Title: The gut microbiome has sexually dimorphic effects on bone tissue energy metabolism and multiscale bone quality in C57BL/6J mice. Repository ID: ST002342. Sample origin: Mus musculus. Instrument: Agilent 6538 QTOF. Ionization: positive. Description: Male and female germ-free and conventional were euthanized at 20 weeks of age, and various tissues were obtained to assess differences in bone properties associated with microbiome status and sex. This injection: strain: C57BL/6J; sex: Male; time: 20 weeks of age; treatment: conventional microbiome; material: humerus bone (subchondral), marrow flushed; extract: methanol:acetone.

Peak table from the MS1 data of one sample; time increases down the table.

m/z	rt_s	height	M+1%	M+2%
269.129	1166	1.0e3	-	-
130.155	1167	1.3e3	-	-
111.965	1170	1.8e3	-	-
145.925	1170	1.7e3	-	-
294.896	1170	1.7e3	-	-
193.928	1170	1.5e3	-	-
105.008	1170	1.3e3	-	-
214.915	1172	3.1e3	-	-
111.943	1172	2.3e3	-	-
138.101	1172	2.3e3	-	-
204.889	1172	1.9e3	-	-
425.210	1172	1.7e3	-	-
1543.933	1172	1.3e3	-	-
126.957	1173	2.2e3	-	-
266.954	1173	1.4e3	-	-
133.908	1174	1.8e3	-	-
243.936	1176	1.5e3	-	-
198.909	1176	1.2e3	-	-
120.949	1177	1.9e3	-	-
149.042	1177	1.8e3	-	-
146.077	1178	1.4e3	-	-
305.154	1178	1.2e3	-	-
116.947	1178	1.2e3	-	-
130.922	1180	4.1e3	-	-
110.956	1180	2.5e3	-	-
130.978	1180	2.1e3	-	-
126.997	1180	1.3e3	-	-
217.857	1180	9.5e2	-	-
125.984	1181	2.1e3	-	-
113.939	1181	1.8e3	-	-
132.099	1181	1.4e3	-	-
111.943	1182	1.7e3	-	-
305.239	1182	1.1e3	-	-
208.911	1182	1.0e3	-	-
414.266	1182	1.0e3	-	-
111.965	1184	1.7e3	-	-
112.987	1184	1.3e3	-	-
267.113	1184	1.0e3	-	-
149.905	1185	1.9e3	-	-
121.968	1185	1.2e3	-	-
134.940	1187	2.6e3	-	-
111.940	1187	2.6e3	-	-
125.091	1187	1.8e3	-	-
193.996	1187	1.5e3	-	-
137.106	1187	1.1e3	-	-
289.119	1187	8.7e2	-	-
226.901	1189	1.3e3	-	-
193.972	1189	1.2e3	-	-
1221.976	1193	2.1e3	-	-
166.954	1193	1.2e3	-	-
109.099	1193	1.1e3	-	-
123.054	1195	4.8e3	-	-
134.891	1195	2.3e3	-	-
110.945	1196	4.2e3	-	-
217.103	1196	3.7e3	-	-
130.982	1196	2.7e3	-	-
138.961	1196	1.3e3	-	-
220.927	1197	2.0e3	-	-
176.986	1197	1.6e3	-	-
217.097	1199	4.3e3	-	-
105.940	1199	1.6e3	-	-
193.923	1200	2.3e3	-	-
110.056	1200	2.0e3	-	-
137.958	1200	1.9e3	-	-
138.101	1200	1.9e3	-	-
204.889	1200	1.7e3	-	-
128.069	1200	1.2e3	-	-
190.927	1202	1.1e3	-	-
215.083	1202	1.1e3	-	-
209.978	1203	1.2e3	-	-
142.958	1204	1.3e3	-	-
110.941	1207	4.6e3	-	-
113.939	1207	1.3e3	-	-
285.271	1208	2.6e3	-	-
126.124	1208	1.5e3	-	-
172.856	1208	1.4e3	-	-
128.960	1208	1.4e3	-	-
137.962	1210	2.5e3	-	-
126.062	1210	1.4e3	-	-
130.982	1211	2.6e3	-	-
132.063	1211	1.7e3	-	-
121.968	1211	1.6e3	-	-
297.164	1211	1.1e3	-	-
149.901	1212	2.3e3	-	-
116.958	1212	1.3e3	-	-
105.008	1212	1.2e3	-	-
217.103	1214	3.8e3	-	-
156.957	1214	1.6e3	-	-
108.077	1214	1.4e3	-	-
217.097	1215	3.7e3	-	-
301.140	1215	1.4e3	-	-
139.002	1215	1.2e3	-	-
124.036	1215	1.1e3	-	-
138.097	1218	2.2e3	-	-
305.239	1218	1.6e3	-	-
295.188	1218	1.1e3	-	-
195.909	1219	3.6e3	-	-
110.974	1219	2.1e3	-	-
244.910	1221	2.3e3	-	-
102.127	1221	1.5e3	-	-
277.205	1221	1.0e3	-	-
231.900	1222	1.2e3	-	-
116.928	1223	3.7e3	-	-
145.925	1223	1.4e3	-	-
220.927	1226	1.8e3	-	-
132.099	1226	1.6e3	-	-
111.940	1227	2.2e3	-	-
142.954	1227	1.1e3	-	-
191.952	1227	1.1e3	-	-
134.988	1229	1.9e3	-	-
153.000	1229	1.5e3	-	-
126.997	1229	1.4e3	-	-
111.011	1229	9.1e2	-	-
142.970	1233	2.9e3	-	-
152.901	1233	1.8e3	-	-
277.210	1233	9.1e2	-	-
142.974	1234	3.1e3	-	-
226.906	1234	1.4e3	-	-
193.991	1236	2.1e3	-	-
220.932	1236	1.7e3	-	-
132.936	1237	1.9e3	-	-
138.961	1237	1.8e3	-	-
301.134	1237	1.7e3	-	-
193.923	1237	1.7e3	-	-
128.069	1237	1.2e3	-	-
120.949	1238	1.8e3	-	-
145.925	1238	1.4e3	-	-
204.884	1238	1.4e3	-	-
248.893	1238	1.1e3	-	-
191.938	1240	2.1e3	-	-
153.000	1240	1.1e3	-	-
214.915	1241	3.5e3	-	-
126.965	1241	2.3e3	-	-
130.982	1242	2.6e3	-	-
305.148	1242	1.5e3	-	-
190.927	1242	1.3e3	-	-
198.909	1244	1.2e3	-	-
114.985	1244	1.1e3	-	-
100.939	1245	4.9e3	-	-
118.907	1247	2.6e3	-	-
381.291	1247	1.8e3	-	-
121.968	1247	1.5e3	-	-
111.965	1247	1.2e3	-	-
270.912	1248	1.5e3	-	-
167.913	1248	1.4e3	-	-
142.958	1248	1.4e3	-	-
158.972	1249	3.1e3	-	-
110.956	1249	2.1e3	-	-
267.261	1249	1.1e3	-	-
231.905	1251	1.3e3	-	-
113.939	1251	1.2e3	-	-
193.923	1252	1.8e3	-	-
1259.931	1252	1.5e3	-	-
226.901	1252	1.3e3	-	-
244.915	1255	2.4e3	-	-
137.962	1255	2.3e3	-	-
193.972	1255	1.8e3	-	-
176.986	1255	1.5e3	-	-
208.906	1255	1.4e3	-	-
149.905	1256	1.7e3	-	-
305.154	1256	1.4e3	-	-
130.982	1257	2.0e3	-	-
305.239	1257	1.6e3	-	-
277.210	1257	1.5e3	-	-
123.077	1257	1.3e3	-	-
114.955	1259	3.0e3	-	-
150.929	1259	1.7e3	-	-
149.901	1259	1.6e3	-	-
114.914	1259	1.3e3	-	-
220.927	1259	1.2e3	-	-
109.099	1259	1.2e3	-	-
106.047	1259	1.1e3	-	-
353.263	1260	3.1e3	-	-
285.276	1260	2.1e3	-	-
132.099	1260	1.7e3	-	-
156.957	1260	1.6e3	-	-
112.987	1260	1.4e3	-	-
102.053	1261	2.5e3	-	-
126.997	1261	1.9e3	-	-
111.940	1261	1.8e3	-	-
134.887	1261	1.3e3	-	-
1543.932	1261	1.2e3	-	-
285.271	1263	2.3e3	-	-
116.992	1263	2.1e3	-	-
133.908	1263	1.6e3	-	-
130.998	1264	3.5e3	-	-
215.083	1264	1.4e3	-	-
153.000	1264	1.0e3	-	-
148.906	1264	1.0e3	-	-
257.242	1266	4.7e3	-	-
191.938	1266	1.2e3	-	-
142.958	1266	1.1e3	-	-
270.912	1266	1.1e3	-	-
176.926	1267	5.6e3	-	-
126.965	1267	2.3e3	-	-
240.953	1267	1.7e3	-	-
133.008	1268	1.4e3	-	-
259.125	1268	1.1e3	-	-
167.913	1268	9.0e2	-	-
149.042	1270	2.3e3	-	-
294.896	1270	9.2e2	-	-
114.951	1271	2.8e3	-	-
161.977	1271	1.9e3	-	-
110.056	1271	1.4e3	-	-
138.961	1271	1.3e3	-	-
305.154	1271	1.3e3	-	-
143.995	1271	1.2e3	-	-
305.239	1272	1.4e3	-	-
109.099	1272	1.1e3	-	-
110.941	1274	3.0e3	-	-
120.078	1274	1.7e3	-	-
102.127	1274	1.6e3	-	-
128.069	1274	1.3e3	-	-
425.210	1275	1.9e3	-	-
297.164	1275	1.5e3	-	-
132.071	1275	1.2e3	-	-
293.202	1276	9.7e2	-	-
126.062	1278	1.6e3	-	-
267.261	1278	1.3e3	-	-
114.088	1278	1.3e3	-	-
347.125	1278	1.1e3	-	-
295.188	1278	1.1e3	-	-
285.276	1279	3.1e3	-	-
164.916	1279	2.0e3	-	-
215.119	1279	1.3e3	-	-
288.918	1279	1.0e3	-	-
136.057	1281	4.0e3	-	-
244.915	1281	1.2e3	-	-
112.987	1281	1.1e3	-	-
319.219	1281	1.1e3	-	-
193.972	1281	9.5e2	-	-
286.276	1281	9.1e2	-	-
217.103	1283	4.8e3	-	-
105.940	1285	1.4e3	-	-
161.981	1285	1.2e3	-	-
269.129	1286	1.6e3	-	-
441.294	1286	1.2e3	-	-
105.068	1287	1.5e3	-	-
239.234	1287	1.2e3	-	-
413.261	1290	3.0e3	-	-
297.164	1293	1.3e3	-	-
256.255	1294	1.2e3	-	-
293.202	1294	1.0e3	-	-
120.964	1296	1.5e3	-	-
217.097	1297	5.4e3	-	-
301.134	1297	1.4e3	-	-
143.995	1298	1.4e3	-	-
172.089	1300	1.4e3	-	-
356.873	1300	6.9e2	-	-
124.963	1301	4.2e3	-	-
111.940	1301	1.7e3	-	-
100.074	1301	1.3e3	-	-
262.918	1301	1.0e3	-	-
262.129	1302	8.2e2	-	-
102.951	1305	1.9e3	-	-
113.935	1305	1.3e3	-	-
319.219	1305	7.6e2	-	-
215.119	1306	1.1e3	-	-
107.070	1306	9.4e2	-	-
126.961	1308	2.0e3	-	-
198.121	1308	1.0e3	-	-
114.088	1308	9.7e2	-	-
291.187	1312	7.6e2	-	-
285.271	1315	1.3e3	-	-
164.925	1316	6.6e3	-	-
256.255	1316	1.2e3	-	-
308.853	1317	3.0e3	-	-
305.154	1317	2.0e3	-	-
532.844	1317	1.2e3	-	-
706.718	1319	1.3e3	-	-
453.786	1319	1.2e3	-	-
393.833	1320	2.3e3	-	-
733.747	1320	1.8e3	-	-
818.721	1320	1.8e3	-	-
395.830	1320	1.6e3	-	-
132.099	1320	1.4e3	-	-
226.173	1320	1.1e3	-	-
310.855	1321	2.4e3	-	-
532.853	1321	2.1e3	-	-
565.788	1321	1.8e3	-	-
538.761	1321	1.5e3	-	-
334.879	1321	1.4e3	-	-
903.694	1321	1.1e3	-	-
420.853	1323	3.6e3	-	-
447.872	1323	3.4e3	-	-
590.809	1323	2.9e3	-	-
675.778	1323	2.1e3	-	-
760.755	1323	1.6e3	-	-
621.746	1323	1.5e3	-	-
650.763	1323	1.4e3	-	-
876.674	1323	1.3e3	-	-
820.722	1323	9.6e2	-	-
277.917	1324	6.2e3	-	-
192.941	1324	5.7e3	-	-
335.872	1324	5.4e3	-	-
250.900	1324	4.7e3	-	-
505.829	1324	4.1e3	-	-
124.218	1324	3.9e3	-	-
165.922	1324	2.8e3	-	-
563.787	1324	2.5e3	-	-
648.760	1324	2.5e3	-	-
337.870	1324	2.4e3	-	-
733.737	1324	1.8e3	-	-
480.803	1324	1.3e3	-	-
478.807	1326	2.3e3	-	-
132.063	1326	1.9e3	-	-
354.840	1326	1.3e3	-	-
793.699	1326	1.2e3	-	-
308.853	1328	3.2e3	-	-
252.893	1328	1.9e3	-	-
705.573	1328	1.6e3	-	-
124.377	1330	3.9e3	-	-
260.925	1330	2.2e3	-	-
269.860	1330	1.3e3	-	-
158.066	1331	2.7e3	-	-
161.101	1331	2.6e3	-	-
124.590	1331	2.0e3	-	-
437.190	1332	6.7e3	-	-
124.423	1332	3.6e3	-	-
174.143	1332	3.2e3	-	-
124.462	1332	3.1e3	-	-
148.089	1334	3.0e3	-	-
133.072	1334	2.5e3	-	-
172.089	1334	2.3e3	-	-
215.119	1334	2.1e3	-	-
215.083	1334	1.9e3	-	-
233.906	1335	2.9e3	-	-
175.118	1335	2.8e3	-	-
386.873	1335	1.8e3	-	-
213.139	1335	1.6e3	-	-
437.183	1336	7.3e3	-	-
189.134	1336	1.8e3	-	-
338.337	1338	2.0e3	-	-
218.103	1338	1.6e3	-	-
245.095	1339	3.1e3	-	-
231.053	1339	2.2e3	-	-
120.078	1339	2.0e3	-	-
175.952	1343	3.2e3	-	-
153.116	1343	3.0e3	-	-
184.883	1345	7.9e3	-	-
437.867	1345	3.0e3	-	-
289.155	1345	2.5e3	-	-
331.204	1345	1.9e3	-	-
162.996	1346	3.5e3	-	-
245.133	1346	2.3e3	-	-
226.210	1346	1.6e3	-	-
550.620	1347	6.0e3	38	-
303.135	1347	1.6e3	-	-
573.840	1349	2.8e3	-	-
227.158	1349	2.7e3	-	-
206.890	1349	2.4e3	-	-
369.880	1349	1.6e3	-	-
420.882	1350	4.2e3	-	-
311.923	1350	2.7e3	-	-
505.852	1350	2.4e3	-	-
161.013	1350	2.2e3	-	-
447.901	1351	3.7e3	-	-
161.101	1351	2.4e3	-	-
641.833	1351	2.1e3	-	-
198.125	1353	4.3e3	-	-
124.253	1353	2.7e3	-	-
259.108	1353	2.3e3	-	-
410.847	1353	1.8e3	-	-
336.925	1354	5.9e3	-	-
787.831	1354	3.1e3	-	-
124.303	1354	2.3e3	-	-
546.823	1354	1.7e3	-	-
522.586	1355	3.2e3	-	-
252.871	1355	2.8e3	-	-
641.825	1355	2.5e3	-	-
295.087	1355	2.3e3	-	-
354.886	1357	2.2e3	-	-
447.894	1358	3.9e3	-	-
625.854	1358	2.8e3	-	-
254.244	1360	2.0e3	-	-
421.896	1361	2.3e3	-	-
923.801	1361	1.9e3	-	-
489.882	1362	2.4e3	-	-
530.847	1364	2.6e3	-	-
368.417	1364	2.5e3	-	-
845.789	1364	2.3e3	-	-
651.855	1365	2.7e3	-	-
777.799	1365	2.5e3	-	-
734.812	1365	2.3e3	-	-
404.912	1366	6.2e3	-	-
598.842	1366	4.0e3	-	-
515.882	1366	3.6e3	-	-
218.915	1368	8.0e3	-	-
583.873	1368	3.4e3	-	-
693.843	1368	2.6e3	-	-
761.829	1368	2.2e3	-	-
641.833	1368	2.0e3	-	-
472.898	1369	7.6e3	-	-
352.890	1369	6.9e3	-	-
556.856	1369	5.5e3	-	-
530.855	1369	2.5e3	-	-
614.810	1369	1.9e3	-	-
556.848	1372	6.0e3	-	-
133.956	1372	2.4e3	-	-
213.139	1372	2.3e3	-	-
